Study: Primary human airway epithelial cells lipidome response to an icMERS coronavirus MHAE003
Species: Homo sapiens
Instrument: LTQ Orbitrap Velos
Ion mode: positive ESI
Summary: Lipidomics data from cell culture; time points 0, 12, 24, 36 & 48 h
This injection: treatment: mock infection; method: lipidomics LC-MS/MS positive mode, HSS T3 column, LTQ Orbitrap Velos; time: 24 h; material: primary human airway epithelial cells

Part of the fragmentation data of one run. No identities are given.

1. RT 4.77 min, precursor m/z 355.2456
strong (>30%): 195.163 241.240 285.232
medium (5-30%): 165.130 241.849 277.276 309.327 323.288 337.319
weak (<5%): 209.175 247.298 265.329 286.113

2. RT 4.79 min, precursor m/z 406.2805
strong (>30%): 304.259 309.275 325.229 343.191 388.368
medium (5-30%): 111.120 123.067 137.094 155.117 157.156 167.126 171.127 185.166 207.249 225.207 227.226 247.214 251.271 285.229 291.298 332.370 361.094 389.342
weak (<5%): 97.074 139.158 141.167 211.158 371.270

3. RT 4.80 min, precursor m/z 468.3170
strong (>30%): 387.299 405.252 423.322 450.417 451.343
medium (5-30%): 121.150 123.090 165.139 181.214 184.195 278.339 295.245 329.274 340.281 353.358 369.281 378.431 383.381 394.129 403.804 406.041 408.327 410.363 411.423 422.113 433.528 436.447 459.984

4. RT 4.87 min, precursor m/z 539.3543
strong (>30%): 215.113 445.304 463.347 481.363 522.298
medium (5-30%): 123.057 156.997 181.155 409.304 411.422 427.362 506.249 521.569
weak (<5%): 137.159 197.202 237.134 255.131 282.148 295.126 313.246 369.350 393.402 419.261 429.453 479.349 507.411 520.783 530.338

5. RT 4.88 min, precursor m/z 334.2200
strong (>30%): 271.206 289.331 299.293 316.332 317.248
medium (5-30%): 97.103 99.123 101.083 113.142 115.103 123.085 131.117 137.085 143.140 151.167 153.170 155.161 156.970 171.177 179.227 193.216 204.205 215.234 231.252 243.194 253.310 274.312 302.278

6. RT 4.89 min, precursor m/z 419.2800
strong (>30%): 211.264 255.273 271.305 287.283 338.391 345.331 356.348 374.448 387.343 389.370 401.476
medium (5-30%): 181.000 183.074 197.242 227.137 237.049 265.331 281.350 313.310 325.387 329.657 331.343 337.391 349.368 359.343 383.471 384.397 402.457

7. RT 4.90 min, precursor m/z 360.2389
strong (>30%): 298.306 316.309 343.377
medium (5-30%): 99.109 123.145 124.077 135.013 139.179 155.108 181.140 195.246 197.253 235.112 240.199 255.301 258.283 262.269 269.224 271.311 280.311 287.349 303.290 315.348 329.296 344.303
weak (<5%): 153.156 245.042 317.138

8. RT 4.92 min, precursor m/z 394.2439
strong (>30%): 376.439 377.328
medium (5-30%): 209.181 313.365 331.356 349.200
weak (<5%): 97.122 111.100 115.078 125.028 139.144 141.136 155.135 157.153 159.141 289.153 334.389 336.299 359.408 364.401 375.680

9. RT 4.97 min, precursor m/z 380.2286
strong (>30%): 335.254 345.256 362.423
medium (5-30%): 97.123 113.142 123.108 137.174 139.180 141.076 187.088 205.186 250.287 251.247 267.315 268.315 281.338 291.350 299.306 301.122 311.385 344.134 348.333 363.393
weak (<5%): 123.941 171.092 306.353 316.661 346.173

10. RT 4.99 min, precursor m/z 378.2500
strong (>30%): 99.073 113.147 333.410 343.253 360.332 361.390
medium (5-30%): 101.083 111.138 121.125 123.124 127.100 137.171 155.092 157.196 167.187 171.168 179.221 183.218 185.225 243.227 265.284 283.130 285.178 290.347 301.218 318.217 320.306 346.349

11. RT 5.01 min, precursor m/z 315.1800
strong (>30%): 163.073 239.125
medium (5-30%): 177.088 207.099 209.115

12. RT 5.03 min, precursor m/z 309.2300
strong (>30%): 175.186 233.279 251.312 291.289
medium (5-30%): 115.152 175.952
weak (<5%): 199.022 252.253 292.351

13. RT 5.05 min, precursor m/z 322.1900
strong (>30%): 287.208 305.323
medium (5-30%): 115.148 123.141 141.095 221.238 247.280 259.286 263.288 264.330 275.276 290.322 292.237
weak (<5%): 174.202 203.178 209.235 226.241 243.301 256.271

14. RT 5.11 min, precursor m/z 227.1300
strong (>30%): 169.211 209.257
medium (5-30%): 167.218 181.179 185.232 191.230 210.037
weak (<5%): 111.082 139.124 181.920

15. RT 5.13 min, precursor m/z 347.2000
strong (>30%): 284.335 289.301 302.250 304.316 315.270 329.219 330.274
medium (5-30%): 144.166 166.177 174.165 210.115 217.217 219.238 235.238 242.268 248.228 259.246 272.294 283.283 287.250 290.359 291.321 301.258 311.324 312.386 316.087 332.404
weak (<5%): 113.153

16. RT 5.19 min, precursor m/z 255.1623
strong (>30%): 195.187 237.222
medium (5-30%): 123.110 138.184 155.111 156.102 166.155 167.159 197.234 199.089 209.202 219.187 222.183 223.130
weak (<5%): 109.131 137.128 140.168 151.160 177.194 179.202 213.195 227.109 238.105 240.296

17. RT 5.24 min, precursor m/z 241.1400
strong (>30%): 223.245
medium (5-30%): 111.139 195.129 205.245 209.203 224.210
weak (<5%): 163.117 167.192 183.225

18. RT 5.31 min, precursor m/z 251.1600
strong (>30%): 151.092 209.141 233.231
medium (5-30%): 123.131 175.176 177.151 187.176 191.184 193.190 195.152 205.207 215.237 221.198 223.220 234.157
weak (<5%): 113.127 133.091 137.158 139.124 145.136 147.137 149.161 181.066 189.204 219.130

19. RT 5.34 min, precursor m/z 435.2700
strong (>30%): 265.323 281.278 293.308 403.378 417.497
medium (5-30%): 123.135 143.075 183.208 195.235 229.271 317.305 321.342 323.188 325.180 336.399 338.383 357.340 358.388 365.420 372.429 388.461 389.260 399.480 405.438 418.479 427.080
weak (<5%): 196.236 267.308

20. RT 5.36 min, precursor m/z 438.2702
strong (>30%): 393.418 403.309 420.417 421.318
medium (5-30%): 97.134 99.135 101.128 113.154 123.109 125.136 131.151 169.202 181.219 234.220 291.295 341.323 350.413 357.379 361.427 364.377 375.309 378.287 380.402 385.375 392.454 402.208 406.477 419.769

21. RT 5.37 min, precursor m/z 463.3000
strong (>30%): 405.374 431.338 445.416 446.261
medium (5-30%): 123.126 255.304 313.356 329.283 331.327 351.374 359.399 366.359 369.337 370.339 376.385 381.296 382.341 387.380 399.378 400.405 401.428 416.306 418.441 422.931 428.427 433.441 454.283 454.907

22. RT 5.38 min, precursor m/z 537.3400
strong (>30%): 149.045 281.051 282.052 299.062 300.062 416.037
medium (5-30%): 97.065 113.059 150.044 167.056 168.055 223.064 224.065 240.095 342.019 344.976 345.976 359.029 360.029 415.037 504.106
weak (<5%): 99.044 123.081 221.084 222.084 239.096 284.031 310.206

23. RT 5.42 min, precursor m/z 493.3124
strong (>30%): 435.332 461.422 475.452
medium (5-30%): 195.150 227.178 271.253 285.326 287.280 310.386 325.388 327.267 343.385 365.348 391.376 399.217 411.328 412.494 417.320 419.429 429.423 430.440 433.408 447.387 448.425 457.440 460.510 474.354 476.411

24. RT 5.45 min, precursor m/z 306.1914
strong (>30%): 100.967 101.073 113.060 120.845 123.081 157.124 192.191 288.160 288.191

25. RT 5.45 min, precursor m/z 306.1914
strong (>30%): 113.107 243.262 288.315 289.283
medium (5-30%): 111.134 115.044 138.181 177.184 178.149 194.114 234.274 260.229 274.303
weak (<5%): 139.181 146.008 159.185 169.124 183.073 193.230 206.230 206.837 214.139 221.195 244.247 257.239 261.210

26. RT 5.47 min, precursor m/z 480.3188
strong (>30%): 405.356 423.419
medium (5-30%): 157.101 215.133 387.409 400.416 406.055 449.459 463.400
weak (<5%): 139.163 141.138 197.240 255.206 291.234 351.429 384.342 399.273 407.472 418.450 464.452

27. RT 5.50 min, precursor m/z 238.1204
strong (>30%): 156.205
medium (5-30%): 178.167 180.209 220.277
weak (<5%): 181.235 195.222 221.209

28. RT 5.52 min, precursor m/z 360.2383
strong (>30%): 297.225 315.294 343.303
medium (5-30%): 113.145 127.064 157.150 185.237 257.319 279.286 325.310 342.334
weak (<5%): 169.189 216.249 225.270 230.264 239.304 252.287 265.334 268.255 270.265 271.332 285.269 314.342 328.394

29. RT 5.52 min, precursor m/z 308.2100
strong (>30%): 290.175 308.213
medium (5-30%): 99.130 109.849 113.060 122.097 123.080 138.093 147.135 164.107 180.100 180.113 201.805 222.113 238.881 243.203 268.837 272.163 276.154 290.208
weak (<5%): 145.127 250.076 306.262

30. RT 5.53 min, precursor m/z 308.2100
strong (>30%): 290.359
medium (5-30%): 235.271 248.278 250.308 254.309 273.269 276.262
weak (<5%): 147.906 165.127 196.183 224.283 226.221 231.227 234.255 237.189 267.278 293.333

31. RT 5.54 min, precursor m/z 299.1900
strong (>30%): 253.302 263.247 267.294
medium (5-30%): 109.149 123.014 153.192 171.179 172.076 183.204 197.978 199.085 225.265 239.276 241.147 243.089 252.305 254.290 257.305 263.953 284.354
weak (<5%): 111.078 125.145 255.278

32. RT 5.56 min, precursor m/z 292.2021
strong (>30%): 209.181 221.246 222.234 274.312
medium (5-30%): 113.153 234.293 247.250 275.244
weak (<5%): 125.141 131.150 193.223 209.822 213.207 222.931 257.250

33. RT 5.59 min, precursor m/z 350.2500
strong (>30%): 287.312 292.332 332.398
medium (5-30%): 101.140 113.148 115.100 123.152 125.154 138.985 157.181 220.149 253.282 269.323 271.315 276.310 286.250 305.311 308.331 315.271 322.366 331.747 333.329
weak (<5%): 121.133 169.141 171.189 234.117 236.160 248.100

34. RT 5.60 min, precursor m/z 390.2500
strong (>30%): 327.292 345.320 372.351 373.328
medium (5-30%): 97.084 99.082 113.084 123.121 137.174 157.158 167.158 169.156 181.193 185.193 209.242 216.210 227.287 255.267 260.227 267.241 277.294 293.301 309.275 316.323 326.399 330.311 355.343 358.348

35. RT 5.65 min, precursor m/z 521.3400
strong (>30%): 485.483
medium (5-30%): 427.244 445.472 463.461 489.369 503.593
weak (<5%): 123.086 181.134 197.242 215.198 255.287 313.321 339.412 391.424 409.454 447.374 457.444 458.400 486.259 494.297 502.849 504.597

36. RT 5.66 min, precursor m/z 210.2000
strong (>30%): 138.113
medium (5-30%): 182.227 192.155
weak (<5%): 113.125 178.188 193.196

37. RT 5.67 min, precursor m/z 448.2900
strong (>30%): 123.127 385.348 403.244 430.423 431.373
medium (5-30%): 97.067 113.106 137.141 139.185 155.171 157.203 183.220 255.164 267.322 311.387 318.357 325.390 327.279 345.329 349.394 367.391 369.364 388.477 390.466 407.927 413.441 416.319 432.372

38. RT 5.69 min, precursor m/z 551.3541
strong (>30%): 215.271 439.402 457.491 475.467 477.518 491.463 493.478 495.471 519.382 524.189 533.575 534.458
medium (5-30%): 123.111 153.144 195.167 269.291 345.295 365.437 403.408 405.392 423.469 435.423 444.424 487.532 488.495 492.486 515.407 518.100

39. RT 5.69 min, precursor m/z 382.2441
strong (>30%): 95.086 97.065 100.112 101.061 111.079 115.076 123.080 123.116 137.097 140.143 222.939 241.144 252.159 285.913 293.076 354.372

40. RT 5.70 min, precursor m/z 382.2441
strong (>30%): 337.293 347.283 364.326 365.315
medium (5-30%): 115.050 123.114 226.213 231.154 234.281 241.117 273.273 308.286 313.341 319.283 322.319 324.372 329.301 338.271 340.382 346.356 350.402 351.701 354.424 363.329
weak (<5%): 209.152 251.174 252.223 304.244

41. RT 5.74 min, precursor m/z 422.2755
strong (>30%): 376.456 377.463
medium (5-30%): 123.161 125.106 359.298 404.445
weak (<5%): 99.104 127.075 306.204 390.413 405.421

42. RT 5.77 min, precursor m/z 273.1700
strong (>30%): 255.223 256.203
medium (5-30%): 151.171 171.206 185.232 197.218 213.243 215.156 227.284 241.175 245.262 254.187
weak (<5%): 113.128 125.090 127.101 145.135 147.124 149.163 153.199 155.152 157.116 163.209 200.185 212.174 226.274 238.264 243.249 257.090

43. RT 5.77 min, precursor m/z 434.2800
strong (>30%): 371.367 389.341 390.303 402.378 404.453 416.400 417.351
medium (5-30%): 99.089 111.110 123.085 127.163 155.179 156.105 167.120 169.216 185.225 195.211 211.216 311.260 323.116 337.413 346.398 353.369 355.334 357.420 359.359 376.451 399.248

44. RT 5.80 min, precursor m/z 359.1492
strong (>30%): 249.182 251.181 267.193 341.285
medium (5-30%): 91.093 97.049 127.090 145.024 219.175 231.181 251.799
weak (<5%): 105.083 109.060 129.148 189.144 201.063 237.207 342.287

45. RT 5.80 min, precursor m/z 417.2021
strong (>30%): 353.408 354.411 370.387 371.343 399.383
medium (5-30%): 197.097 211.253 227.203 247.215 255.211 265.290 283.300 293.276 297.285 311.387 313.325 329.385 335.399 343.398 357.299 359.364 372.338 381.438 382.388 387.279 398.383 400.489 407.963

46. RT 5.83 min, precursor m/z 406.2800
strong (>30%): 304.280 343.304 360.294 361.290 388.387
medium (5-30%): 97.115 99.126 123.113 157.181 305.059 318.388 332.335 342.297 359.404 389.334
weak (<5%): 111.118 127.171 137.070 139.135 155.150 169.220 252.286 254.188 293.316 329.341 371.381 374.430 387.479

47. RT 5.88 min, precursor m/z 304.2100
strong (>30%): 233.151 234.154
medium (5-30%): 96.920 97.066 99.044 101.059 112.042 113.059 131.070 176.072 192.182 204.077 277.156 277.181 286.179

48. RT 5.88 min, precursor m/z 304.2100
strong (>30%): 286.266 287.241
medium (5-30%): 95.119 97.126 99.110 115.003 123.142 181.154 183.227 202.259 223.252 225.105 231.199 244.238 246.271 247.301 262.292 269.312 277.286
weak (<5%): 113.118 147.193 171.068 175.189 191.145 227.250 276.238 289.287 294.941

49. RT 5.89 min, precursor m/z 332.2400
strong (>30%): 169.217 258.311 287.286 315.321
medium (5-30%): 113.077 123.110 151.130 269.255 272.292
weak (<5%): 109.135 111.133 125.074 167.207 171.090 185.112 251.285 288.257 297.286 300.163

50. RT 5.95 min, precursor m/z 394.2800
strong (>30%): 376.459 377.411
medium (5-30%): 101.133 113.140 121.093 125.112 143.185 155.115 171.216 297.337 313.322 330.711 348.420 349.363 378.075
weak (<5%): 127.155 131.089 173.194 179.225 205.252 213.258 335.375 343.272 346.675 359.370

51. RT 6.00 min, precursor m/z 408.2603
strong (>30%): 345.309 363.367 390.391 391.329
medium (5-30%): 97.105 99.134 101.119 111.112 113.038 115.155 153.136 157.111 278.327 292.291 305.281 329.280 334.325 344.106 348.382 362.343 376.421 389.456
weak (<5%): 109.060 125.157 131.138 137.066 179.221 311.336
